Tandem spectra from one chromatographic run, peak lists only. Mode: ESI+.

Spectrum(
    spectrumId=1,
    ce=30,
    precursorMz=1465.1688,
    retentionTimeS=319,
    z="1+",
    mzs=[86.0965, 104.1070, 124.9997, 184.0734, 304.2235, 731.6035, 734.5715, 917.6221, 1465.1624],
    intensities=[8, 2, 4, 100, 2, 6, 9, 2, 4]
)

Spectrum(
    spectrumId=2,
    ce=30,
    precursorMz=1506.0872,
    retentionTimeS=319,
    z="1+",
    mzs=[81.0698, 86.0964, 95.0852, 124.9998, 146.9817, 184.0734, 185.0766, 186.0778, 304.2085, 551.5049, 573.4838, 697.4777, 734.5624, 736.5700, 756.5505, 770.6105, 771.6025, 772.6032],
    intensities=[2, 26, 2, 8, 38, 100, 11, 4, 6, 10, 15, 18, 5, 4, 70, 3, 7, 4]
)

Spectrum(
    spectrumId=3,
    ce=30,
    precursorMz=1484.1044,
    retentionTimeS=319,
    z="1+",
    mzs=[86.0965, 124.9999, 184.0734, 304.2069, 734.5696],
    intensities=[7, 4, 100, 1, 21]
)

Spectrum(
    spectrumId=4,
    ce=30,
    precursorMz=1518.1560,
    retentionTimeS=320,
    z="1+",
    mzs=[81.0699, 86.0965, 93.0697, 95.0857, 124.9999, 184.0734, 185.0772, 198.0894, 304.2140, 361.2745, 362.2778, 390.2767, 627.5349, 628.5382, 734.5707, 735.5703, 784.5848, 785.5892],
    intensities=[2, 11, 1, 2, 5, 100, 6, 2, 1, 3, 2, 2, 10, 9, 6, 5, 5, 6]
)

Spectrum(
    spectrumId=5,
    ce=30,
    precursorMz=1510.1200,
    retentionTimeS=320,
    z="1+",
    mzs=[86.0965, 124.9998, 184.0733, 734.5690, 760.5847],
    intensities=[8, 4, 100, 4, 17]
)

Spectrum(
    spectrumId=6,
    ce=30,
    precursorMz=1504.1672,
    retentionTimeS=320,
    mzs=[71.0729, 81.0700, 86.0964, 95.0853, 104.1069, 125.0000, 184.0733, 185.0767, 361.2745, 362.2787, 363.2791, 391.2812, 734.5715, 735.5739, 736.5756, 769.5951, 770.6027, 1504.1637],
    intensities=[1, 1, 11, 2, 2, 6, 100, 5, 3, 2, 1, 1, 5, 3, 1, 2, 6, 4]
)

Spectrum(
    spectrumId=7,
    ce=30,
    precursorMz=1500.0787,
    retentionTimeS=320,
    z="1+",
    mzs=[79.0543, 81.0699, 91.0544, 93.0699, 95.0855, 105.0697, 107.0855, 119.0854, 121.1016, 133.1015, 203.1795, 292.2997, 361.2735, 364.2610, 387.2895, 390.2766, 609.5247, 750.5411],
    intensities=[9, 13, 9, 9, 12, 9, 7, 10, 7, 7, 8, 8, 100, 10, 22, 56, 23, 12]
)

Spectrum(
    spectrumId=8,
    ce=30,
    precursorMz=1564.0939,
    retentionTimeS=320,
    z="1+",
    mzs=[81.0701, 83.2194, 86.0964, 91.0542, 93.0697, 119.0853, 184.0734, 304.2095, 348.5787, 351.5907, 361.2739, 364.2622, 387.2876, 390.2758, 609.5272, 629.5504, 655.5667, 750.5311],
    intensities=[8, 8, 8, 10, 12, 11, 43, 41, 8, 8, 100, 11, 8, 42, 14, 13, 9, 10]
)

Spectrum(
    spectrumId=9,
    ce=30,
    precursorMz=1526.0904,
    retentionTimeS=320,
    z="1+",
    mzs=[79.0542, 81.0697, 86.0964, 91.0541, 93.0697, 95.0856, 105.0699, 107.0854, 119.0858, 121.1011, 184.0733, 292.3008, 304.2036, 361.2731, 387.2891, 390.2758, 635.5352, 734.5717],
    intensities=[5, 14, 14, 15, 15, 18, 10, 6, 9, 6, 100, 11, 14, 34, 79, 53, 10, 13]
)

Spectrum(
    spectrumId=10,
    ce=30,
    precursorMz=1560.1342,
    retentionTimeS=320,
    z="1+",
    mzs=[86.0963, 89.1021, 90.0631, 91.9699, 104.1066, 124.9994, 140.9231, 167.1832, 184.0733, 264.2233, 304.2079, 674.0074, 810.5995, 1066.1399],
    intensities=[7, 1, 1, 1, 1, 2, 1, 1, 100, 1, 6, 1, 27, 1]
)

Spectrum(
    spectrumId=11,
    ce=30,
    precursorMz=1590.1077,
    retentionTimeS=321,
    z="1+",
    mzs=[79.0543, 81.0697, 91.0543, 93.0700, 95.0855, 105.0703, 107.0857, 119.0856, 121.1014, 133.1010, 203.1800, 292.3003, 361.2733, 387.2890, 390.2768, 609.5239, 655.5643, 750.5420],
    intensities=[12, 13, 16, 14, 16, 12, 11, 16, 11, 13, 10, 9, 100, 14, 55, 14, 26, 10]
)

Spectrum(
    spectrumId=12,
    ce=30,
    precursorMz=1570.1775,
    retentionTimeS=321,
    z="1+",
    mzs=[71.0730, 86.0965, 104.1070, 124.9997, 184.0734, 198.0890, 304.2148, 734.5681, 760.5833, 810.6008, 836.6157, 1570.1801],
    intensities=[2, 13, 2, 6, 100, 1, 1, 4, 6, 8, 4, 6]
)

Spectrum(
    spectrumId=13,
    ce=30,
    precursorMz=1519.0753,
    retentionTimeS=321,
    mzs=[81.0700, 86.0965, 93.0701, 95.0858, 121.1012, 124.9999, 146.9822, 184.0733, 185.0771, 304.2235, 361.2740, 390.2760, 627.5339, 628.5413, 734.5702, 735.5712, 784.5721, 785.5973],
    intensities=[3, 14, 2, 3, 2, 5, 2, 100, 8, 3, 7, 4, 15, 13, 3, 2, 4, 2]
)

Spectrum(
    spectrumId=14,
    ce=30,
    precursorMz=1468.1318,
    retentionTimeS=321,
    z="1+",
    mzs=[86.0964, 98.9841, 104.1067, 124.9998, 184.0734, 198.0888, 304.1940, 734.5697, 1468.1334],
    intensities=[10, 1, 1, 6, 100, 2, 1, 23, 9]
)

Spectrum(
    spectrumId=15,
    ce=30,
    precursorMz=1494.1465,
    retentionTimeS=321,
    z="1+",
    mzs=[86.0964, 104.1071, 124.9999, 184.0733, 198.0891, 734.5692, 760.5847, 1494.1455],
    intensities=[9, 1, 5, 100, 1, 9, 9, 6]
)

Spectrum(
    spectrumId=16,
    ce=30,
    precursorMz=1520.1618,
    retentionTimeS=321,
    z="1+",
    mzs=[71.0730, 86.0964, 87.0997, 98.9841, 104.1069, 124.9998, 184.0732, 185.0764, 186.0773, 198.0888, 760.5847, 761.5877, 762.5907],
    intensities=[1, 11, 1, 1, 1, 6, 100, 12, 2, 1, 6, 11, 6]
)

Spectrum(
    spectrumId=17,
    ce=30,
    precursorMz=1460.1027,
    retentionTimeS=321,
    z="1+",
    mzs=[86.0965, 124.9996, 184.0734, 304.2228, 734.5646, 760.5830],
    intensities=[7, 3, 100, 2, 1, 21]
)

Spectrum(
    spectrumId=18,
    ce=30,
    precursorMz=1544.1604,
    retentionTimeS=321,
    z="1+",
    mzs=[86.0965, 124.9998, 146.9821, 184.0734, 198.0893, 304.2102, 578.5245, 599.5035, 600.5033, 724.4961, 734.5744, 760.5822, 782.5689, 783.5711, 784.5754, 810.5982, 1544.1603],
    intensities=[15, 6, 10, 100, 2, 3, 1, 3, 3, 2, 5, 5, 5, 8, 9, 5, 8]
)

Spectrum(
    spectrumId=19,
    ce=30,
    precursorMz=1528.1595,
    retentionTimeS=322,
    mzs=[71.0731, 86.0965, 104.1067, 124.9998, 184.0735, 198.0881, 304.1984, 388.2963, 390.2758, 760.5866, 768.5887, 1528.1632],
    intensities=[1, 10, 2, 5, 100, 1, 2, 1, 1, 11, 7, 4]
)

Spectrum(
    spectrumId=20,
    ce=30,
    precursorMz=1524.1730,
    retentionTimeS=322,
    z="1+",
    mzs=[86.0965, 87.0997, 98.9843, 104.1072, 124.9999, 184.0734, 185.0768, 186.0777, 187.0813, 198.0889, 760.5852, 761.5891, 762.5912, 763.5936, 764.5960, 1524.1742],
    intensities=[10, 2, 1, 1, 5, 100, 22, 11, 1, 2, 3, 7, 10, 7, 2, 9]
)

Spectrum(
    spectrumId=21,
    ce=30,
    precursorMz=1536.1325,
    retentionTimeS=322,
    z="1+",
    mzs=[86.0964, 124.9998, 184.0733, 304.2085, 760.5856],
    intensities=[7, 3, 100, 2, 30]
)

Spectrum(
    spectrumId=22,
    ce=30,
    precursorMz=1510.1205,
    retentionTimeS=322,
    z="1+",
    mzs=[86.0965, 125.0000, 184.0734, 760.5848],
    intensities=[6, 3, 100, 23]
)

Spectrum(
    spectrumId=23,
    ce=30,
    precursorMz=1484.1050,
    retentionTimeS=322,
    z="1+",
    mzs=[86.0964, 124.9999, 184.0734, 304.2117, 734.5698, 760.5844],
    intensities=[8, 4, 100, 2, 15, 14]
)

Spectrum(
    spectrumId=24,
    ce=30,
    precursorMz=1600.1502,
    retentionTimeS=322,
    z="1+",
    mzs=[86.0965, 124.9998, 184.0734, 304.1978, 713.2723, 760.5850],
    intensities=[7, 2, 100, 4, 1, 21]
)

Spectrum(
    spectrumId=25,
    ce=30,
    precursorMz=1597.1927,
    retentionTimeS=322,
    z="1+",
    mzs=[86.0963, 125.0001, 184.0733, 185.0760, 198.0885, 262.1104, 304.2193, 393.1825, 710.9191, 760.5771, 761.5847, 836.6228, 837.6102, 1291.7959, 1566.3242, 1597.1771],
    intensities=[13, 7, 100, 5, 2, 1, 4, 1, 2, 5, 7, 7, 6, 1, 1, 5]
)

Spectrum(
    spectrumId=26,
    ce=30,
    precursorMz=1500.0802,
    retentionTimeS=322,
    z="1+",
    mzs=[79.0542, 81.0700, 91.0542, 93.0698, 95.0854, 105.0699, 107.0854, 119.0856, 129.0545, 184.0735, 203.1794, 304.1949, 304.2357, 361.2732, 362.2778, 390.2776, 391.2801, 610.5317],
    intensities=[17, 27, 18, 21, 24, 8, 9, 23, 8, 10, 16, 16, 9, 100, 36, 60, 19, 9]
)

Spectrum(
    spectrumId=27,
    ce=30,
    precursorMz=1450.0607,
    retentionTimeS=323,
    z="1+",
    mzs=[81.0701, 82.9595, 129.0542, 184.0737, 226.9698, 304.2131, 337.2742, 361.2731, 364.2634, 378.6844, 390.2766, 489.7750, 712.7026, 750.5254, 1002.1817],
    intensities=[16, 10, 11, 24, 11, 69, 60, 100, 16, 13, 75, 13, 16, 11, 14]
)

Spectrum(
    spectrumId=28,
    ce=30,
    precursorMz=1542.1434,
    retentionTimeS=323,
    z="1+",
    mzs=[71.0731, 71.0858, 81.0701, 83.0857, 86.0965, 86.9482, 95.0855, 109.1012, 146.9818, 184.0734, 198.0892, 467.2541, 577.5187, 599.5006, 723.4935, 774.5997, 782.5665, 1542.1388],
    intensities=[4, 3, 3, 3, 31, 3, 5, 3, 62, 25, 4, 3, 17, 39, 27, 3, 100, 14]
)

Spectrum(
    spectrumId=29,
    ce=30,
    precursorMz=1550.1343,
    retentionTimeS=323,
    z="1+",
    mzs=[86.0964, 124.9997, 184.0734, 185.0768, 304.1961, 760.5839, 761.5876],
    intensities=[9, 4, 100, 6, 1, 9, 9]
)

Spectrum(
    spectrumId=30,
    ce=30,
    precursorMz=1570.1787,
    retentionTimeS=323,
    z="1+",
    mzs=[71.0729, 86.0964, 104.1071, 124.9997, 184.0733, 185.0769, 198.0884, 304.2079, 760.5851, 761.5887, 810.6024, 811.6119],
    intensities=[1, 10, 1, 5, 100, 6, 3, 4, 6, 8, 7, 5]
)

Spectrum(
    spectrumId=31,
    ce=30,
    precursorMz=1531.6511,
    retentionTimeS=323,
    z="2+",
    mzs=[86.0965, 124.9998, 146.9818, 184.0734, 185.0774, 198.0890, 304.2112, 478.3278, 504.3445, 577.5189, 599.5015, 723.4953, 760.5804, 761.5865, 771.5930, 782.5686, 1151.8508, 1531.6338],
    intensities=[23, 3, 8, 100, 8, 11, 8, 8, 16, 3, 7, 7, 6, 2, 2, 17, 3, 12]
)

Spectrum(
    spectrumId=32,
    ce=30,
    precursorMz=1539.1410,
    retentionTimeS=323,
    mzs=[86.0965, 124.9997, 182.9400, 184.0735, 185.0769, 186.0779, 198.0889, 304.2112, 478.3290, 504.3429, 714.1541, 714.2890, 739.4542, 761.5847, 762.5873, 798.5339, 1159.3347, 1159.8304],
    intensities=[21, 3, 2, 100, 13, 4, 3, 16, 4, 4, 3, 3, 2, 11, 11, 3, 10, 4]
)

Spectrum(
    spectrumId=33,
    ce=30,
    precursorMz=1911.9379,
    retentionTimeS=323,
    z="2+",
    mzs=[86.0964, 125.0000, 146.9819, 184.0733, 185.0768, 198.0886, 577.5181, 599.5016, 600.5004, 723.4919, 760.5862, 761.5898, 782.5681, 783.5681, 1520.1633, 1521.1661, 1522.1454, 1542.1663],
    intensities=[14, 5, 9, 100, 5, 4, 3, 6, 3, 5, 13, 7, 11, 4, 6, 6, 3, 3]
)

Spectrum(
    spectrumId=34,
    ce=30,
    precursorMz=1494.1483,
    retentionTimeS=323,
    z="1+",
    mzs=[86.0965, 104.1071, 124.9999, 184.0734, 185.0768, 198.0886, 734.5686, 735.5735, 760.5862, 761.5880],
    intensities=[9, 1, 5, 100, 7, 1, 6, 5, 5, 6]
)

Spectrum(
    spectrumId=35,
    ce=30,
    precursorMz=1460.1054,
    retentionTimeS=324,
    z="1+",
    mzs=[86.0964, 104.1067, 124.9999, 184.0734, 185.0766, 304.2086, 760.5847, 761.5871],
    intensities=[7, 1, 4, 100, 7, 1, 17, 17]
)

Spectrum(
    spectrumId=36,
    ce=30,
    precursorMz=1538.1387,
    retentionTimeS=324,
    mzs=[80.9110, 86.0965, 104.0267, 124.9993, 184.0734, 185.0765, 186.0771, 216.7017, 304.1969, 304.2383, 312.5167, 406.4712, 662.3273, 714.1610, 760.5878, 761.5880, 762.5895, 1162.5364],
    intensities=[1, 7, 1, 5, 100, 12, 2, 1, 8, 2, 1, 1, 1, 2, 9, 9, 5, 1]
)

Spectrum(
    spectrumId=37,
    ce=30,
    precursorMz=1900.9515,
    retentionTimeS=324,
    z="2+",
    mzs=[71.0731, 86.0964, 125.0000, 184.0733, 185.0767, 198.0893, 304.2074, 760.5839, 761.5878, 1520.1650, 1521.1661, 1522.1603],
    intensities=[1, 10, 5, 100, 5, 2, 2, 12, 5, 11, 10, 3]
)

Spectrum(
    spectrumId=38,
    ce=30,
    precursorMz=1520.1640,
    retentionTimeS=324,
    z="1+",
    mzs=[86.0964, 104.1070, 124.9998, 184.0732, 198.0888, 760.5845, 774.6021, 1520.1611],
    intensities=[9, 1, 5, 100, 2, 18, 1, 6]
)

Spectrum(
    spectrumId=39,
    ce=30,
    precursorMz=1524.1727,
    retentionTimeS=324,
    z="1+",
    mzs=[71.0730, 86.0964, 87.0997, 98.9841, 104.1069, 124.9998, 184.0733, 185.0767, 186.0776, 187.0811, 198.0888, 760.5857, 761.5879, 762.5905, 763.5934, 764.5956, 1524.1730],
    intensities=[1, 12, 2, 1, 1, 6, 100, 23, 11, 1, 1, 2, 7, 8, 6, 2, 8]
)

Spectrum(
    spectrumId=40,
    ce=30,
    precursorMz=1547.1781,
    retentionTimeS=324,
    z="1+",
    mzs=[71.0730, 86.0965, 98.9841, 104.1067, 124.9998, 184.0733, 185.0768, 198.0885, 760.5859, 761.5865, 786.5996, 787.6030, 1547.1788],
    intensities=[1, 11, 1, 2, 5, 100, 7, 2, 6, 5, 5, 5, 8]
)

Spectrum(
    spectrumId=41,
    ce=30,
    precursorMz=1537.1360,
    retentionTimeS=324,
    mzs=[86.0965, 124.9996, 184.0733, 185.0770, 304.2119, 760.5867, 761.5901],
    intensities=[9, 4, 100, 6, 5, 10, 11]
)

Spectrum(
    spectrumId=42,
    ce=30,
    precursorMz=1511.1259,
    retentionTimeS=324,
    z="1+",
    mzs=[86.0964, 104.1071, 125.0000, 184.0733, 185.0766, 760.5855, 761.5873],
    intensities=[8, 1, 4, 100, 3, 14, 6]
)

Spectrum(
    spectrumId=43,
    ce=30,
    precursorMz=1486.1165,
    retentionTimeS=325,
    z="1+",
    mzs=[86.0964, 124.9996, 184.0733, 185.0774, 304.2267, 760.5852, 761.5816],
    intensities=[8, 4, 100, 2, 1, 23, 3]
)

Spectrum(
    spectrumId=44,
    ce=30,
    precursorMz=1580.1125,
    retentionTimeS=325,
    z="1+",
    mzs=[71.0855, 81.0698, 83.0855, 85.1011, 95.0855, 97.1012, 109.1010, 111.1169, 121.1006, 123.1173, 184.0739, 265.2539, 304.1892, 304.2293, 352.2855, 605.5499, 606.5536, 712.5505],
    intensities=[4, 9, 10, 4, 12, 4, 9, 3, 2, 3, 16, 3, 4, 5, 3, 100, 84, 3]
)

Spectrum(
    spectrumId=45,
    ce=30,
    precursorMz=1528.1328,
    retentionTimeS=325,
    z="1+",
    mzs=[86.0965, 125.0000, 184.0734, 185.0765, 304.2018, 760.5842, 761.5856, 769.5876],
    intensities=[7, 5, 100, 6, 2, 12, 10, 2]
)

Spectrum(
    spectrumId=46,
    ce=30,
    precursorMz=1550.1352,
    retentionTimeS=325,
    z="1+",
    mzs=[86.0965, 124.9999, 184.0734, 185.0771, 304.2104, 760.5853],
    intensities=[10, 5, 100, 2, 1, 17]
)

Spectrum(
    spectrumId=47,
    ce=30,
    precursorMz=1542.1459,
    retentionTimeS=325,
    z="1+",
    mzs=[71.0855, 81.0699, 86.0965, 86.9480, 95.0857, 109.1009, 146.9818, 184.0733, 198.0887, 304.2113, 577.5193, 599.5010, 605.5505, 606.5542, 611.5397, 723.4938, 782.5671, 1542.1423],
    intensities=[4, 6, 23, 3, 7, 4, 48, 17, 5, 5, 13, 35, 29, 27, 8, 25, 100, 15]
)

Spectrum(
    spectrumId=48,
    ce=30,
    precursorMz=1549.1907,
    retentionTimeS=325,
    mzs=[71.0731, 86.0964, 87.0996, 104.1069, 124.9999, 184.0733, 185.0768, 186.0777, 198.0887, 760.5851, 761.5861, 762.5920, 763.5912, 786.6057, 787.6025, 788.6063, 789.6050, 1549.1864],
    intensities=[1, 12, 2, 2, 6, 100, 17, 6, 2, 2, 4, 4, 1, 2, 4, 4, 2, 9]
)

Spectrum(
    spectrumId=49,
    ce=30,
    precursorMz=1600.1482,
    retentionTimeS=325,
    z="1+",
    mzs=[86.0966, 124.9997, 184.0734, 185.0771, 304.1980, 710.8441, 760.5837, 810.6026],
    intensities=[10, 4, 100, 1, 2, 1, 10, 12]
)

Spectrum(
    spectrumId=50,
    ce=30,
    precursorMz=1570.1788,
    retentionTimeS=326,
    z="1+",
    mzs=[71.0730, 86.0964, 98.9842, 104.1069, 124.9998, 184.0732, 185.0765, 198.0888, 760.5847, 761.5876, 810.6001, 811.6035],
    intensities=[1, 11, 1, 1, 6, 100, 6, 2, 5, 4, 4, 5]
)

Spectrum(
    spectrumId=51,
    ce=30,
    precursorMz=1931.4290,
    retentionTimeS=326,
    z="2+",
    mzs=[86.0964, 125.0001, 184.0734, 185.0768, 304.2154, 760.5858, 761.5868, 762.5938, 1520.1555, 1521.1606, 1522.1572],
    intensities=[8, 3, 100, 6, 2, 16, 8, 1, 3, 3, 2]
)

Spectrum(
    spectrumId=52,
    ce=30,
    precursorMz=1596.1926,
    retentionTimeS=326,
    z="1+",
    mzs=[71.0732, 86.0964, 98.9843, 104.1070, 124.9999, 184.0733, 185.0768, 198.0885, 786.6000, 787.6042, 810.6002, 811.6033],
    intensities=[1, 12, 1, 2, 6, 100, 6, 2, 6, 5, 5, 6]
)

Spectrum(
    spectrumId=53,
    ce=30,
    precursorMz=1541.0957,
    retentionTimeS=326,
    mzs=[71.0854, 81.0698, 83.0855, 85.1011, 86.0961, 93.0700, 95.0856, 97.1010, 109.1008, 121.1008, 184.0736, 265.2502, 304.2005, 352.2854, 361.2730, 390.2765, 391.2826, 605.5497],
    intensities=[5, 9, 7, 4, 2, 2, 11, 4, 6, 5, 16, 3, 5, 4, 11, 5, 3, 100]
)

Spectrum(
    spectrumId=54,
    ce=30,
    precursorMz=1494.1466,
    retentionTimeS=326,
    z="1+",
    mzs=[86.0965, 104.1069, 124.9999, 184.0733, 198.0891, 734.5684, 760.5846, 1494.1471],
    intensities=[11, 1, 5, 100, 1, 7, 7, 5]
)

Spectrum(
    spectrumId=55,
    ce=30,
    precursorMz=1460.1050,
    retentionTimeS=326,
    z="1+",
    mzs=[86.0963, 125.0001, 184.0733, 304.1934, 304.2340, 760.5847, 858.3645, 1061.1445, 1389.6681, 1394.8955],
    intensities=[7, 2, 100, 6, 4, 22, 2, 2, 2, 2]
)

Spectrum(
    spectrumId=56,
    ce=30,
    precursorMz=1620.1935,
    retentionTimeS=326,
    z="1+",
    mzs=[71.0729, 86.0964, 98.9843, 104.1070, 124.9998, 184.0733, 185.0767, 198.0892, 810.6002, 811.6039],
    intensities=[1, 10, 1, 2, 6, 100, 6, 1, 11, 11]
)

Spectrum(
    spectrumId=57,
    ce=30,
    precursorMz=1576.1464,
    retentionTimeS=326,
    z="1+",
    mzs=[86.0965, 124.9996, 184.0733, 185.0768, 186.0775, 304.2071, 786.6015, 788.6033, 789.6049],
    intensities=[11, 6, 100, 6, 3, 2, 15, 2, 2]
)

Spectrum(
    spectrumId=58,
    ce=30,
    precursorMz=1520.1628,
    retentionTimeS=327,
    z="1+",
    mzs=[71.0731, 86.0965, 98.9841, 104.1070, 124.9999, 184.0733, 198.0887, 304.2181, 760.5847, 1520.1663],
    intensities=[1, 10, 1, 2, 5, 100, 1, 1, 20, 6]
)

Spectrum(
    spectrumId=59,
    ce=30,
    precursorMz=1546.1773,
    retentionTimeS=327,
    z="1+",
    mzs=[86.0964, 104.1070, 124.9998, 184.0733, 198.0890, 760.5850, 786.6007, 1546.1765],
    intensities=[10, 1, 5, 100, 2, 12, 12, 9]
)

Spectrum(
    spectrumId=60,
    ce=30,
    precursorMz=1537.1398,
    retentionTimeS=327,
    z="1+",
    mzs=[86.0965, 124.9995, 184.0733, 185.0771, 304.2286, 786.5988, 787.6019, 810.6075, 811.5920],
    intensities=[9, 4, 100, 3, 1, 12, 4, 1, 2]
)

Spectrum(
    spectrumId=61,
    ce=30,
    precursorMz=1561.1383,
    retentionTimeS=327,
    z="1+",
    mzs=[86.0963, 104.1071, 124.9997, 146.9819, 184.0733, 185.0772, 304.1932, 627.5339, 628.5334, 629.5405, 710.8718, 810.5994, 811.6027],
    intensities=[10, 1, 4, 3, 100, 4, 1, 2, 2, 1, 1, 18, 3]
)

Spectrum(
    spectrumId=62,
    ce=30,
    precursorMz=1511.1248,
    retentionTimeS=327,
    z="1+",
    mzs=[86.0964, 125.0001, 184.0733, 185.0773, 304.2035, 760.5849, 761.5883],
    intensities=[7, 3, 100, 4, 3, 15, 4]
)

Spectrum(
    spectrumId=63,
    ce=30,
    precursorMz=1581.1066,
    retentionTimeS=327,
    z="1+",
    mzs=[71.0858, 81.0699, 83.0856, 85.1014, 86.0964, 95.0854, 97.1013, 109.1012, 111.1167, 125.0003, 184.0734, 185.0769, 304.2064, 352.2849, 605.5500, 606.5541, 786.5969, 787.6031],
    intensities=[5, 5, 5, 3, 13, 9, 4, 5, 3, 6, 100, 7, 5, 2, 56, 43, 3, 2]
)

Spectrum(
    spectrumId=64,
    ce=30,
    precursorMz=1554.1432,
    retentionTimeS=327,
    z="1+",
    mzs=[86.0964, 125.0000, 184.0733, 185.0763, 304.2015, 760.5864, 762.5913, 786.5992],
    intensities=[8, 5, 100, 2, 2, 2, 1, 10]
)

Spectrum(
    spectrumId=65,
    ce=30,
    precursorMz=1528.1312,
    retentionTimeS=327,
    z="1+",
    mzs=[86.0965, 125.0000, 184.0733, 304.2006, 361.2745, 760.5812, 786.6006],
    intensities=[9, 3, 100, 3, 1, 11, 9]
)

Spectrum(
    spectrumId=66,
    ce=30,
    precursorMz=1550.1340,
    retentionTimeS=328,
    mzs=[86.0965, 104.1069, 124.9997, 184.0733, 185.0768, 186.0776, 304.1927, 760.5851, 761.5850, 762.5890, 763.5946, 787.6013, 788.6045, 789.6077],
    intensities=[9, 1, 5, 100, 15, 7, 1, 12, 3, 3, 3, 3, 4, 3]
)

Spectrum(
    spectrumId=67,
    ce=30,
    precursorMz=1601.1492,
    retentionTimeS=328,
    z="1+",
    mzs=[86.0963, 124.9996, 146.9818, 184.0733, 185.0766, 186.0784, 187.0813, 304.2010, 369.4771, 713.7969, 788.5927, 800.9598, 808.5826, 809.5828, 810.6008, 811.6042, 830.4427],
    intensities=[11, 5, 2, 100, 13, 7, 1, 6, 1, 2, 1, 1, 1, 1, 9, 9, 1]
)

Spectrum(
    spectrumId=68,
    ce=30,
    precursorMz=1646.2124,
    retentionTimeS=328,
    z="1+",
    mzs=[86.0964, 98.9839, 104.1068, 124.9999, 184.0733, 185.0771, 198.0883, 304.2064, 810.5990, 811.6051, 836.6150, 837.6154],
    intensities=[12, 1, 1, 8, 100, 6, 1, 5, 7, 7, 5, 6]
)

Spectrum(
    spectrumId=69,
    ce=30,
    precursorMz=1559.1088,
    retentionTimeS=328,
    mzs=[86.0964, 95.0855, 124.9999, 146.9816, 184.0734, 185.0767, 237.9889, 304.2164, 603.5339, 625.5134, 627.5344, 628.5374, 748.5818, 749.5039, 808.5839, 809.5787, 810.5981, 1030.2197],
    intensities=[22, 3, 4, 26, 100, 11, 2, 8, 7, 14, 33, 29, 3, 11, 51, 10, 3, 2]
)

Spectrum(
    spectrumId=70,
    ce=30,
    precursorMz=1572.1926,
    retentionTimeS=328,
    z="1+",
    mzs=[86.0964, 104.1070, 124.9998, 184.0732, 198.0891, 786.6000, 800.6132, 1572.1917],
    intensities=[10, 1, 5, 100, 1, 26, 1, 10]
)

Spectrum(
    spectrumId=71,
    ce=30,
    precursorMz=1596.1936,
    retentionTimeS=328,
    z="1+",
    mzs=[71.0729, 86.0964, 98.9841, 104.1071, 124.9999, 184.0733, 198.0890, 786.6000, 810.6001, 1596.1943],
    intensities=[1, 12, 1, 1, 6, 100, 1, 7, 7, 3]
)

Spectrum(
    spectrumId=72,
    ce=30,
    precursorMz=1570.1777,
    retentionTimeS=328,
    mzs=[71.0731, 86.0964, 98.9842, 104.1069, 124.9999, 184.0733, 198.0884, 760.5848, 810.5999, 1570.1782],
    intensities=[1, 11, 1, 1, 6, 100, 1, 14, 14, 10]
)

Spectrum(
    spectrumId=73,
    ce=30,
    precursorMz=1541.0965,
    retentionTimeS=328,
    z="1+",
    mzs=[79.0545, 81.0700, 83.0854, 85.1014, 91.0541, 95.0855, 97.1013, 109.1011, 119.0854, 184.0731, 304.1988, 359.2580, 360.2609, 361.2719, 390.2784, 392.2904, 605.5499, 606.5424],
    intensities=[5, 21, 5, 5, 5, 16, 5, 5, 5, 36, 11, 17, 5, 12, 7, 7, 100, 6]
)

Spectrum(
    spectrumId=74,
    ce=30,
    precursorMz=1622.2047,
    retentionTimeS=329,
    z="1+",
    mzs=[71.0731, 86.0964, 98.9841, 104.1072, 124.9999, 184.0733, 185.0771, 198.0889, 786.5996, 810.5928, 811.6024, 812.6014, 836.6149, 1622.2074],
    intensities=[1, 13, 1, 1, 7, 100, 3, 1, 7, 2, 3, 2, 7, 5]
)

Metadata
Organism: Homo sapiens
Acquired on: Thermo Q Exactive HF hybrid Orbitrap
Study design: Human iPSC-derived cardiomyocytes with HADHA mutation or knockout were compared with wild type after fatty acid supplementation. Untargeted lipidomics was used to study fatty acid oxidation defects and cardiolipin remodeling.
Sample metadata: treatment: fatty acid supplementation; time: 6 days; method: reversed phase C18, positive mode; mass range: highmz; genotype: HADHA knockout; material: iPSC-derived cardiomyocytes
Title: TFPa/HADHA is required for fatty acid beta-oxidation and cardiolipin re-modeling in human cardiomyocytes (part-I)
